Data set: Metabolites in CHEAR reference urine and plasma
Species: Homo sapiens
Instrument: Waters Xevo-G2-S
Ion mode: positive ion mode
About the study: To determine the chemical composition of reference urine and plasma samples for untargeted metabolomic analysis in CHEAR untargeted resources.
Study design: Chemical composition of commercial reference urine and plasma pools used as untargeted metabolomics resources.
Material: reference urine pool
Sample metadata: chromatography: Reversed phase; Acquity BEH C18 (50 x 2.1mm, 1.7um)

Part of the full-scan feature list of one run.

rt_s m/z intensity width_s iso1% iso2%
249 279.084 4.3e2 9 - -
249 131.533 4.3e2 13 - -
249 158.009 3.9e2 9 - -
249 355.853 3.9e2 19 - -
249 201.994 2.9e2 13 - -
249 363.888 2.1e2 8 - -
249 154.993 2.1e2 12 - -
250 171.149 4.6e2 10 - -
251 249.007 4.9e2 11 - -
251 286.864 2.7e2 18 - -
251 81.522 2.0e2 5 - -
251 178.121 1.6e2 6 - -
251 254.068 1.6e2 7 - -
252 149.952 4.9e2 9 - -
252 144.986 4.0e2 14 - -
252 238.933 3.2e2 9 - -
252 156.971 2.7e2 14 - -
252 203.993 2.1e2 6 - -
253 194.115 4.8e2 21 - -
253 200.984 3.6e2 9 - -
253 304.885 3.4e2 14 - -
253 237.048 3.0e2 6 - -
253 172.971 2.6e2 11 - -
253 309.017 1.4e2 7 - -
254 293.852 2.9e2 7 - -
254 157.995 2.0e2 11 - -
254 208.096 1.9e2 6 - -
254 210.926 1.7e2 11 - -
255 224.127 3.9e2 14 - -
255 392.815 2.5e2 7 - -
255 195.121 1.2e2 10 - -
256 112.013 4.3e2 14 - -
256 140.994 3.1e2 5 - -
256 307.923 2.1e2 5 - -
256 99.510 1.8e2 6 - -
257 159.966 4.3e2 21 - -
257 312.006 3.0e2 18 - -
257 199.990 2.0e2 14 - -
257 229.130 1.7e2 10 - -
258 179.016 2.7e2 5 - -
